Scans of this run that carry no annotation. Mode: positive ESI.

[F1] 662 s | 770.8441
111.077 6
135.007 9
158.964 14
167.064 8
195.003 6
226.948 100
294.941 7
297.999 7
357.043 5
362.923 17
364.941 5
430.915 18
431.066 5
501.017 5
632.577 8
727.499 11

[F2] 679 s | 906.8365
158.962 10
226.952 100
227.948 4
270.978 5
294.943 8
362.921 20
430.913 19
498.894 5
566.887 5

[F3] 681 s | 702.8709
158.965 48
184.072 39
226.951 100
227.960 5
362.927 10

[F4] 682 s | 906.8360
135.007 4
158.963 19
226.898 6
226.952 100
270.979 10
294.878 4
294.941 16
362.927 35
430.823 4
430.909 20
498.914 7
566.899 5

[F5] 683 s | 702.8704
158.965 21
184.073 34
226.951 100
227.953 7
294.941 8
362.928 6

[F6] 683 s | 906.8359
135.004 9
158.964 20
200.956 6
226.951 100
227.943 5
294.937 15
362.874 5
362.926 25
430.909 19
498.906 9
566.899 6

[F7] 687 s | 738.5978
670.611 100
671.614 45
672.615 12

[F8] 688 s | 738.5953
670.608 100
671.614 44
672.615 11

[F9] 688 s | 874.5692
158.963 100
159.973 4
226.951 99
670.525 6
670.609 34
671.610 18

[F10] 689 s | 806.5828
670.608 100
671.513 5
671.612 46
672.619 13

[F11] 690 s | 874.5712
158.963 100
226.950 90
670.609 33
671.609 11

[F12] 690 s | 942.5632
158.963 28
226.950 100
294.935 10
670.610 13
671.619 9

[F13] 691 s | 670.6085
670.309 1
670.365 1
670.608 100

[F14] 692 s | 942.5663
158.962 28
226.951 100
294.939 11
670.602 16
671.617 6

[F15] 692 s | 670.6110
311.293 1
670.611 100

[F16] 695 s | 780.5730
146.981 5
644.594 100
645.478 4
645.596 43
646.598 15

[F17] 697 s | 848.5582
158.917 4
158.964 100
226.951 90
644.413 6
644.533 13
644.590 30
645.602 23
646.596 7
782.545 6
845.607 5

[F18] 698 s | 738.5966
367.243 34
368.246 11
670.479 8
670.610 100
671.610 42
672.615 16
735.583 24
736.592 20

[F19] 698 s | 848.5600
130.088 4
135.004 5
146.982 6
158.964 100
159.961 5
200.977 5
226.948 89
227.959 4
573.492 4
644.523 8
644.580 30
645.572 20
646.600 8
846.758 4

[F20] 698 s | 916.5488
158.962 28
226.947 100
227.952 7
294.934 8
644.593 20
645.607 4

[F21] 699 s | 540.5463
135.003 8
200.949 2
206.146 1
256.266 1
265.226 1
268.995 2
270.980 2
311.283 1
312.270 1
342.258 1
406.985 1
495.843 1
537.591 1
538.341 1
538.519 3
540.548 100

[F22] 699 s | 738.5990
367.240 39
368.240 12
670.610 100
671.521 10
671.613 53
672.576 5
672.626 8
735.587 20
736.538 5
736.599 20

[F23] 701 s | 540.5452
132.963 1
135.003 15
158.963 2
174.053 2
175.077 1
200.952 4
202.993 1
226.949 3
256.257 2
270.976 3
538.537 6
540.545 100

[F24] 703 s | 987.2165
158.963 27
226.950 100
299.046 15
301.060 9
355.061 17
356.072 16
359.027 11
359.997 9
361.020 10
362.919 9
371.107 9
374.071 8
429.088 9
430.089 8
430.917 8
431.071 8
645.596 8
987.217 43

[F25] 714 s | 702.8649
158.963 30
184.071 21
226.951 100
227.950 6
294.939 8
362.926 11

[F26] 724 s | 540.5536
117.043 2
132.955 2
135.003 18
136.010 2
158.964 6
197.974 2
200.952 18
226.946 3
251.166 2
256.264 2
270.977 9
283.128 2
311.272 3
336.926 2
535.602 2
538.535 9
540.550 100

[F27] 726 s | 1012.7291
146.975 6
158.961 10
216.924 11
226.948 55
243.927 6
270.979 22
368.881 6
404.923 8
627.527 7
749.521 11
808.481 6
808.585 10
809.586 13
810.597 20
811.598 8
819.519 6
1010.742 12
1012.733 100

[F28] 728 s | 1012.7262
136.008 15
146.981 28
200.955 13
216.906 16
218.910 19
226.955 100
270.978 19
464.913 13
542.489 18
666.490 27
725.557 26
806.510 16
808.519 26
808.600 36
809.590 13
810.601 27
1010.694 29
1010.742 28

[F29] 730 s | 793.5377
146.981 27
164.011 8
184.071 54
226.943 6
459.249 12
542.490 100
543.493 37
544.500 7
666.482 89
667.484 38
668.495 12
725.462 9
725.553 68
726.475 8
726.562 38
727.569 11
790.531 8
791.540 11

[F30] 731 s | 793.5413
146.984 23
184.071 22
459.252 4
542.489 87
543.490 34
544.491 5
666.482 100
667.489 30
668.484 10
725.454 9
725.553 68
726.552 31
727.562 8
790.524 6
791.533 6

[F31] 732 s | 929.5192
146.982 13
158.962 6
226.952 39
286.991 32
294.943 6
317.895 7
362.932 9
453.854 7
472.912 7
542.495 28
543.496 10
666.485 71
667.486 38
668.484 8
725.420 10
725.559 100
726.558 40
727.574 12

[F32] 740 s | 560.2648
144.938 4
146.984 3
158.959 7
184.076 5
185.996 3
200.949 3
210.905 2
221.927 4
229.128 2
238.910 3
262.134 3
504.297 2
560.261 100

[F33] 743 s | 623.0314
287.945 7
289.945 7
291.939 7
331.955 11
351.955 11
371.963 7
391.976 7
393.967 22
413.975 17
415.971 16
455.985 18
457.994 8
475.987 22
477.986 42
540.004 100
540.988 9
558.011 29
623.034 76

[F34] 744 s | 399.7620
104.100 5
107.087 7
109.098 5
115.966 5
125.003 5
133.972 12
151.978 9
184.073 100
185.075 14
214.941 7
232.956 5
237.993 6
254.002 6
256.003 37
258.001 7
264.267 19
274.012 11
331.216 5

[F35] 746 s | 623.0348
289.943 10
329.956 8
331.955 15
351.962 8
353.957 7
373.959 6
393.967 22
395.961 7
413.979 11
415.970 14
455.986 25
475.997 20
477.989 42
478.986 6
540.007 100
541.012 10
558.018 35
623.033 97

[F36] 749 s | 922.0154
133.973 4
223.071 4
301.143 15
302.153 4
583.858 4
584.335 4
734.441 3
790.017 5
797.003 3
864.444 4
922.014 100

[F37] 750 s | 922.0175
104.110 3
158.095 3
227.105 3
288.906 3
301.138 13
302.135 3
337.137 3
341.308 3
381.156 3
414.669 3
622.018 5
636.662 3
644.017 4
677.959 3
742.693 4
789.988 4
796.007 3
922.012 100

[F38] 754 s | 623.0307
245.936 5
287.946 5
289.939 6
291.936 5
331.953 10
351.958 8
353.954 5
393.971 26
413.974 17
415.970 18
455.990 22
457.979 6
475.996 20
477.986 38
540.007 100
541.007 13
558.018 35
623.032 99

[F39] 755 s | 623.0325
125.993 5
289.943 6
329.952 6
331.951 12
351.963 9
353.957 6
373.966 6
393.970 22
413.979 16
415.972 13
455.987 17
457.986 6
475.993 19
477.991 39
540.006 100
541.013 13
558.016 31
623.034 93

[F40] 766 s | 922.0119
132.040 2
166.055 2
294.194 1
301.141 8
302.131 1
677.826 2
677.976 2
789.959 2
790.013 2
867.777 1
922.016 100

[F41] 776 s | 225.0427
113.969 17
121.030 5
131.970 9
148.963 7
149.022 37
155.949 5
156.972 5
159.963 6
169.042 5
173.984 6
176.983 6
177.957 14
183.867 5
190.982 6
192.917 5
199.115 6
207.025 11
225.043 100

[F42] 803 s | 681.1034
471.698 5
477.996 5
540.010 9
558.014 6
621.923 11
622.033 100
623.030 15

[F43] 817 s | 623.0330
287.949 6
289.943 7
290.926 5
331.952 11
351.960 9
393.969 22
395.970 5
413.976 14
415.974 15
455.986 21
457.983 8
475.993 23
477.990 41
478.987 5
540.004 100
541.007 13
558.015 33
623.031 93

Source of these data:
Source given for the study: animalia
Instrument: maXis
Preparation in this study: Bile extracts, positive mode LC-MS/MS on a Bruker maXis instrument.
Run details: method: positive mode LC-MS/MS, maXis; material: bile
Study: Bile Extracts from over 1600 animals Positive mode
